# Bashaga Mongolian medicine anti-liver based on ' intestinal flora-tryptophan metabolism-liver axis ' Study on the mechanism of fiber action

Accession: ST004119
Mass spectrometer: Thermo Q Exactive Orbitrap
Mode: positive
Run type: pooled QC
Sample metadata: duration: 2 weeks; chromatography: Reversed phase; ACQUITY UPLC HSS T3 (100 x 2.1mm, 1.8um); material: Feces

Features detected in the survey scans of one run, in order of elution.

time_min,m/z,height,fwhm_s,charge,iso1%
3.54,363.3108,4.0e5,15,-,-
3.54,475.3057,3.9e5,26,-,-
3.54,428.3010,3.7e5,11,-,-
3.54,261.1488,3.5e5,38,-,-
3.54,419.2429,3.5e5,28,-,-
3.54,297.2217,3.5e5,11,-,-
3.54,263.1282,3.4e5,15,-,-
3.54,299.2006,3.3e5,24,-,-
3.54,359.2217,3.3e5,47,-,-
3.54,439.2845,3.2e5,19,-,-
3.54,491.3006,3.1e5,19,-,-
3.54,303.1957,3.1e5,21,-,-
3.54,464.3115,2.9e5,11,-,-
3.54,455.2795,2.9e5,19,-,-
3.54,257.1902,2.8e5,39,-,-
3.54,459.2742,2.8e5,28,-,-
3.54,435.2368,2.7e5,17,-,-
3.54,498.3252,2.6e5,28,-,-
3.54,503.3002,2.5e5,21,-,-
3.54,416.3216,2.4e5,28,-,-
3.54,129.0702,2.4e5,13,-,-
3.58,299.1280,2.3e6,11,-,-
3.58,422.2288,1.6e6,6,-,-
3.58,321.1812,1.5e6,6,-,-
3.58,421.1497,1.3e6,9,-,-
3.58,443.1316,1.1e6,6,-,-
3.58,476.3002,9.8e5,6,-,-
3.58,319.2270,9.3e5,21,-,-
3.58,351.2169,9.2e5,34,-,-
3.58,265.1801,8.1e5,21,-,-
3.58,905.3941,7.0e5,6,-,-
3.58,323.2584,6.6e5,24,-,-
3.58,331.2271,6.5e5,34,-,-
3.58,376.2121,5.8e5,9,-,-
3.58,347.2219,4.8e5,43,-,-
3.58,111.5223,4.4e5,51,-,-
3.58,501.3203,4.4e5,17,-,-
3.58,341.1953,4.3e5,32,-,-
3.58,225.0760,3.7e5,28,-,-
3.58,469.2933,3.2e5,36,-,-
3.58,505.3158,3.0e5,34,-,-
3.58,430.3038,2.8e5,19,-,-
3.61,494.3112,1.6e6,9,1,30
3.61,251.2007,1.3e6,11,-,-
3.61,219.1383,1.2e6,40,-,-
3.61,463.1844,1.0e6,9,-,-
3.61,269.2113,1.0e6,9,-,-
3.61,653.3073,6.8e5,11,-,-
3.61,421.3069,6.7e5,15,-,-
3.61,467.2761,6.5e5,13,-,-
3.61,326.1962,5.4e5,30,-,-
3.61,424.1968,5.0e5,11,-,-
3.61,500.3583,3.9e5,13,-,-
3.61,357.2635,2.8e5,26,-,-
3.61,337.2007,2.3e5,19,-,-
3.65,327.2168,1.3e6,26,-,-
3.65,345.1699,1.2e6,9,-,-
3.65,359.2695,8.1e5,11,-,-
3.65,419.2912,7.1e5,15,1,44
3.65,363.1801,4.9e5,19,-,-
3.65,186.2218,4.2e5,11,-,-
3.65,325.2739,4.1e5,15,-,-
3.68,222.1127,2.1e6,11,-,-
3.68,480.3176,1.2e6,11,-,-
3.68,163.0756,1.1e6,21,-,-
3.68,517.3287,9.5e5,13,1,30
3.68,602.2233,7.5e5,9,-,-
3.68,541.3491,7.4e5,9,-,-
3.68,267.1382,6.8e5,9,-,-
3.68,221.1175,5.0e5,24,-,-
3.68,399.1442,4.2e5,19,-,-
3.68,321.1696,3.8e5,24,-,-
3.68,430.2261,3.6e5,15,-,-
3.68,567.1864,3.5e5,13,-,-
3.68,352.2195,1.8e5,19,-,-
3.68,431.2795,1.8e5,19,-,-
3.72,405.2639,2.1e6,11,1,28
3.72,432.2417,1.7e6,15,1,24
3.72,387.2531,1.7e6,11,1,30
3.72,335.2220,1.2e6,26,-,-
3.72,403.3534,1.1e6,9,-,-
3.72,635.3078,1.0e6,9,-,-
3.72,415.3180,9.8e5,36,-,-
3.72,239.1279,9.2e5,9,-,-
3.72,411.2361,9.0e5,21,-,-
3.72,369.2425,8.8e5,17,-,-
3.72,321.2426,8.6e5,26,-,-
3.72,351.2318,8.3e5,11,-,-
3.72,397.2569,7.4e5,21,-,-
3.72,346.1647,7.3e5,9,-,-
3.72,414.3067,6.8e5,17,-,-
3.72,391.2102,6.2e5,19,-,-
3.72,267.1957,6.0e5,9,-,-
3.72,457.3315,5.6e5,17,-,-
3.72,305.2477,5.4e5,24,-,-
3.72,459.3107,5.4e5,34,-,-
3.72,385.2377,5.4e5,26,-,-
3.72,249.1852,5.2e5,28,-,-
3.72,315.1959,5.2e5,32,-,-
3.72,475.3425,5.1e5,11,-,-
3.72,203.1069,5.0e5,11,-,-
3.72,421.2585,4.7e5,24,-,-
3.72,607.3124,4.4e5,9,-,-
3.72,441.2998,4.2e5,37,-,-
3.72,393.2268,4.1e5,24,-,-
3.72,409.2206,3.7e5,24,-,-
3.72,473.2899,3.4e5,24,-,-
3.72,487.3051,3.4e5,28,-,-
3.72,433.2206,3.2e5,26,-,-
3.72,357.2064,3.2e5,7,-,-
3.72,277.1800,3.2e5,56,-,-
3.72,485.3269,3.0e5,21,-,-
3.72,479.2990,2.9e5,15,-,-
3.72,309.1693,2.7e5,24,-,-
3.72,401.2323,2.6e5,19,-,-
3.72,549.3765,2.6e5,9,-,-
3.72,114.0738,2.2e5,15,-,-
3.72,472.3133,2.2e5,13,-,-
3.72,505.3536,2.1e5,13,-,-
3.72,189.1640,1.8e5,15,-,-
3.76,167.0705,2.2e6,19,-,-
3.76,455.3155,1.2e6,19,1,33
3.76,193.0862,1.2e6,24,-,-
3.76,252.1233,1.2e6,11,-,-
3.76,333.2062,9.9e5,37,1,26
3.76,339.2532,9.1e5,26,-,-
3.76,427.3210,8.0e5,9,-,-
3.76,139.1119,7.6e5,11,-,-
3.76,211.0967,7.6e5,21,-,-
3.76,412.3057,7.3e5,9,-,-
3.76,391.2847,5.7e5,11,-,-
3.76,359.2580,5.4e5,15,-,-
3.76,449.3266,5.1e5,37,-,-
3.76,409.3100,5.0e5,9,-,-
3.76,425.2514,4.7e5,6,-,-
3.76,299.2371,4.5e5,15,-,-
3.76,395.2415,4.5e5,39,-,-
3.76,457.2952,4.3e5,28,-,-
3.76,461.3262,4.2e5,30,-,-
3.76,341.2476,3.9e5,17,-,-
3.76,257.1749,3.8e5,15,-,-
3.76,414.2316,3.7e5,11,-,-
3.76,253.1951,3.5e5,15,-,-
3.76,261.1851,3.5e5,21,-,-
3.76,357.2428,3.4e5,24,-,-
3.76,423.2894,3.0e5,9,-,-
3.76,442.7114,2.8e5,13,-,-
3.76,489.3579,2.4e5,49,-,-
3.76,404.2524,2.4e5,26,-,-
3.76,259.1693,2.4e5,19,-,-
3.79,190.0500,1.4e6,11,-,-
3.79,609.3282,9.9e5,9,-,-
3.79,333.2425,7.9e5,11,-,-
3.79,879.3794,3.0e5,19,-,-
3.83,359.3270,1.7e6,9,-,-
3.83,440.1942,5.6e5,13,-,-
3.83,138.0551,2.3e5,195,-,-
3.86,200.2452,2.0e6,11,-,-
3.86,120.0258,3.8e5,32,-,-
3.86,128.1433,3.4e5,22,-,-
3.90,201.2357,1.8e6,9,-,-
3.90,613.3594,1.5e6,9,1,27
3.90,407.2793,1.4e6,11,1,24
3.90,249.1122,8.5e5,9,-,-
3.90,373.3058,6.4e5,13,-,-
3.90,393.3112,4.1e5,9,-,-
3.90,464.2841,3.7e5,15,-,-
3.90,543.3653,3.7e5,7,-,-
3.90,369.2635,3.3e5,13,-,-
3.94,369.2252,2.1e6,9,-,-
3.94,363.3005,2.0e6,17,-,-
3.94,275.2007,1.8e6,9,-,-
3.94,363.2530,1.6e6,11,1,23
3.94,473.3263,1.6e6,11,1,37
3.94,414.3215,1.3e6,13,-,-
3.94,403.2481,1.3e6,9,-,-
3.94,431.3156,9.4e5,11,-,-
3.94,401.1616,8.7e5,9,-,-
3.94,164.1072,8.4e5,6,-,-
3.94,417.2634,8.2e5,11,-,-
3.94,329.2318,7.5e5,9,-,-
3.94,384.2380,7.4e5,26,-,-
3.94,347.2431,5.4e5,6,-,-
3.94,471.3472,5.1e5,11,-,-
3.94,287.2006,5.1e5,15,-,-
3.94,401.2684,5.0e5,15,-,-
3.94,307.2632,4.4e5,9,-,-
3.94,361.2378,4.0e5,51,-,-
3.94,453.3364,3.9e5,13,-,-
3.94,417.2250,3.9e5,32,-,-
3.94,428.2865,3.6e5,7,-,-
3.94,112.5199,3.2e5,11,-,-
3.94,121.0650,2.0e5,6,-,-
3.94,195.1020,1.9e5,17,-,-
3.94,116.0710,1.7e5,89,-,-
3.97,190.0864,2.0e6,9,-,-
3.97,277.1435,7.0e5,11,-,-
4.01,130.0654,2.0e6,9,-,-
4.01,135.1170,4.7e5,22,-,-
4.04,297.2424,2.2e6,9,-,-
